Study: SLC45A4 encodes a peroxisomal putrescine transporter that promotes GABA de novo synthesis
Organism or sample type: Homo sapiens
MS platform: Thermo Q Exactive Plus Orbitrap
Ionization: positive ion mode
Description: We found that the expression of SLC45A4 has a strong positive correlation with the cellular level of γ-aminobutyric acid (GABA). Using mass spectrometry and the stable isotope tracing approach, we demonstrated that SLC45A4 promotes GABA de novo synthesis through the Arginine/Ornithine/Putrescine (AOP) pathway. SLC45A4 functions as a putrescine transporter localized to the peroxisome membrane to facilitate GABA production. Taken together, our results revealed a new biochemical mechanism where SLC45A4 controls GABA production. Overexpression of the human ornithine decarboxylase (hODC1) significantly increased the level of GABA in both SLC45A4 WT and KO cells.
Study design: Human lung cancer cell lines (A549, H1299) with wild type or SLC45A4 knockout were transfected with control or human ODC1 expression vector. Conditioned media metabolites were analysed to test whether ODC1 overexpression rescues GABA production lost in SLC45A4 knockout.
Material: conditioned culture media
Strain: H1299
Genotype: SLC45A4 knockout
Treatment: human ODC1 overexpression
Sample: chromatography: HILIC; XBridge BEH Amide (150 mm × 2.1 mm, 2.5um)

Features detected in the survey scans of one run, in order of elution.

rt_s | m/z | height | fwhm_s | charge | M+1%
2 | 315.168 | 8.1e4 | 8 | - | -
3 | 300.157 | 1.1e5 | 9 | - | -
3 | 123.092 | 1.0e5 | 8 | - | -
5 | 114.111 | 1.6e5 | 11 | - | -
5 | 420.279 | 4.2e4 | 6 | - | -
6 | 170.173 | 1.2e5 | 12 | - | -
6 | 151.123 | 9.5e4 | 16 | - | -
6 | 146.154 | 4.4e4 | 15 | - | -
7 | 74.118 | 1.1e5 | 5 | - | -
7 | 146.173 | 1.7e5 | 19 | - | -
7 | 152.118 | 6.8e4 | 13 | - | -
7 | 99.092 | 1.6e5 | 11 | - | -
7 | 86.080 | 9.0e4 | 6 | - | -
7 | 217.107 | 5.4e4 | 5 | - | -
8 | 199.192 | 5.7e4 | 12 | - | -
8 | 143.118 | 1.8e5 | 17 | - | -
8 | 165.139 | 1.6e5 | 15 | - | -
8 | 119.126 | 1.4e5 | 18 | - | -
8 | 170.165 | 1.4e5 | 17 | - | -
8 | 142.123 | 1.1e5 | 13 | - | -
8 | 172.144 | 8.5e4 | 17 | - | -
8 | 194.165 | 7.3e4 | 15 | - | -
8 | 199.144 | 7.2e4 | 8 | - | -
8 | 211.181 | 4.3e4 | 19 | - | -
9 | 98.097 | 1.9e5 | 19 | - | -
9 | 74.117 | 1.2e5 | 8 | - | -
9 | 126.128 | 1.0e5 | 12 | - | -
9 | 112.089 | 5.3e4 | 8 | - | -
9 | 208.181 | 1.6e5 | 11 | - | -
9 | 74.077 | 1.0e5 | 4 | - | -
9 | 239.187 | 7.2e4 | 13 | - | -
9 | 197.201 | 6.0e4 | 10 | - | -
9 | 166.134 | 5.6e4 | 11 | - | -
9 | 129.116 | 5.6e4 | 7 | - | -
9 | 225.208 | 5.4e4 | 19 | - | -
9 | 238.180 | 4.5e4 | 5 | - | -
10 | 211.156 | 1.7e5 | 16 | - | -
10 | 159.149 | 1.4e5 | 18 | - | -
10 | 169.145 | 1.3e5 | 19 | - | -
10 | 198.160 | 1.2e5 | 12 | - | -
